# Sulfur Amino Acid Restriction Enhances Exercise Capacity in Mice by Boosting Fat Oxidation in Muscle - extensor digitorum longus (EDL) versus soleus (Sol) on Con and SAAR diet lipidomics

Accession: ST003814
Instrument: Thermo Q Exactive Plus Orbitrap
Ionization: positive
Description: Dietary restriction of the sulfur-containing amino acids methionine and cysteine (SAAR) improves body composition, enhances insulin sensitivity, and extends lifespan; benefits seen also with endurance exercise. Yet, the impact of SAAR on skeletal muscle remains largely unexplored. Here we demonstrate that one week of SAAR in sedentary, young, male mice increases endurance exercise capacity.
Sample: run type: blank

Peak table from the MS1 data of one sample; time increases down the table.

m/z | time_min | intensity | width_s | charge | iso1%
554.332 | 7.27 | 6.1e4 | 7 | - | -
289.216 | 7.27 | 5.0e4 | 13 | - | -
398.326 | 7.27 | 5.0e4 | 22 | - | -
756.520 | 7.30 | 1.9e5 | 16 | 2 | 89
313.321 | 7.30 | 9.9e4 | 9 | - | -
539.709 | 7.30 | 7.8e4 | 10 | 3 | 100
299.305 | 7.30 | 7.3e4 | 7 | - | -
293.247 | 7.30 | 5.2e4 | 13 | - | -
313.237 | 7.30 | 5.0e4 | 28 | - | -
656.436 | 7.30 | 4.5e4 | 12 | - | -
374.326 | 7.32 | 1.1e5 | 10 | - | -
350.305 | 7.32 | 1.0e5 | 38 | - | -
792.567 | 7.32 | 9.2e4 | 12 | - | -
569.394 | 7.32 | 9.2e4 | 12 | - | -
724.450 | 7.32 | 8.5e4 | 9 | - | -
307.226 | 7.32 | 7.2e4 | 31 | - | -
474.321 | 7.32 | 6.8e4 | 7 | - | -
444.368 | 7.32 | 6.7e4 | 45 | - | -
401.232 | 7.32 | 5.7e4 | 13 | - | -
748.541 | 7.35 | 1.4e5 | 22 | - | -
680.423 | 7.35 | 1.2e5 | 10 | - | -
665.308 | 7.35 | 9.8e4 | 9 | - | -
588.410 | 7.35 | 9.6e4 | 83 | - | -
384.310 | 7.35 | 8.5e4 | 64 | - | -
383.221 | 7.35 | 8.0e4 | 10 | - | -
774.556 | 7.35 | 8.0e4 | 9 | - | -
459.285 | 7.35 | 5.2e4 | 6 | - | -
437.208 | 7.35 | 4.9e4 | 7 | - | -
734.507 | 7.37 | 1.6e5 | 15 | 2 | 67
636.397 | 7.37 | 1.3e5 | 13 | - | -
476.300 | 7.37 | 1.2e5 | 12 | - | -
690.480 | 7.37 | 1.1e5 | 16 | 2 | 56
454.235 | 7.37 | 1.0e5 | 15 | - | -
878.082 | 7.37 | 7.3e4 | 15 | - | -
459.191 | 7.37 | 6.1e4 | 9 | - | -
381.299 | 7.37 | 5.7e4 | 26 | - | -
474.379 | 7.37 | 5.0e4 | 23 | - | -
704.515 | 7.40 | 2.0e5 | 19 | 1 | 37
712.494 | 7.40 | 1.0e5 | 16 | 2 | 73
454.389 | 7.40 | 1.0e5 | 15 | - | -
367.284 | 7.40 | 8.7e4 | 33 | - | -
387.271 | 7.40 | 7.9e4 | 17 | - | -
353.268 | 7.40 | 6.2e4 | 61 | - | -
349.235 | 7.40 | 5.5e4 | 7 | - | -
530.347 | 7.40 | 4.6e4 | 6 | - | -
468.404 | 7.40 | 4.5e4 | 6 | - | -
424.362 | 7.42 | 1.8e5 | 12 | - | -
400.342 | 7.42 | 1.4e5 | 15 | - | -
452.321 | 7.42 | 1.1e5 | 15 | - | -
363.310 | 7.42 | 1.0e5 | 12 | - | -
380.336 | 7.42 | 1.0e5 | 13 | - | -
372.310 | 7.42 | 9.3e4 | 17 | - | -
428.373 | 7.42 | 8.9e4 | 16 | - | -
462.353 | 7.42 | 8.5e4 | 7 | - | -
426.357 | 7.42 | 8.5e4 | 18 | - | -
336.310 | 7.42 | 7.1e4 | 12 | - | -
335.219 | 7.42 | 6.8e4 | 79 | - | -
274.274 | 7.42 | 5.0e4 | 159 | - | -
291.231 | 7.42 | 4.1e4 | 7 | - | -
355.284 | 7.44 | 1.8e5 | 12 | - | -
357.147 | 7.44 | 1.3e5 | 16 | - | -
335.165 | 7.44 | 1.2e5 | 13 | - | -
319.284 | 7.44 | 1.2e5 | 13 | - | -
281.051 | 7.44 | 1.0e5 | 9 | - | -
678.441 | 7.44 | 7.5e4 | 75 | - | -
298.081 | 7.44 | 7.4e4 | 6 | - | -
341.108 | 7.44 | 6.7e4 | 7 | - | -
309.278 | 7.44 | 6.6e4 | 25 | - | -
716.379 | 7.44 | 6.3e4 | 6 | - | -
668.468 | 7.44 | 6.3e4 | 16 | 2 | 87
311.258 | 7.44 | 5.4e4 | 65 | - | -
752.514 | 7.47 | 1.2e5 | 9 | 1 | 37
634.416 | 7.47 | 1.2e5 | 16 | - | -
467.205 | 7.47 | 1.0e5 | 10 | - | -
337.234 | 7.47 | 1.0e5 | 36 | - | -
329.316 | 7.47 | 7.1e4 | 7 | - | -
323.258 | 7.47 | 6.7e4 | 39 | - | -
291.268 | 7.47 | 6.6e4 | 9 | - | -
442.388 | 7.47 | 5.2e4 | 13 | - | -
450.203 | 7.47 | 5.1e4 | 6 | - | -
410.326 | 7.47 | 4.7e4 | 7 | - | -
318.300 | 7.49 | 2.0e5 | 12 | - | -
725.365 | 7.49 | 1.7e5 | 10 | 1 | 46
418.279 | 7.49 | 8.3e4 | 91 | - | -
646.453 | 7.49 | 8.1e4 | 29 | - | -
293.211 | 7.49 | 7.3e4 | 16 | - | -
357.278 | 7.49 | 7.1e4 | 6 | - | -
311.115 | 7.49 | 5.7e4 | 9 | - | -
305.247 | 7.49 | 5.0e4 | 80 | - | -
325.237 | 7.49 | 4.7e4 | 10 | - | -
556.405 | 7.49 | 4.6e4 | 16 | - | -
423.331 | 7.52 | 1.4e5 | 16 | - | -
344.315 | 7.52 | 1.4e5 | 13 | - | -
280.260 | 7.52 | 1.3e5 | 10 | - | -
515.551 | 7.52 | 1.1e5 | 7 | - | -
491.373 | 7.52 | 1.1e5 | 10 | 2 | 48
438.342 | 7.52 | 8.8e4 | 16 | - | -
307.263 | 7.52 | 8.2e4 | 34 | - | -
602.426 | 7.52 | 8.0e4 | 68 | - | -
386.326 | 7.52 | 7.3e4 | 31 | - | -
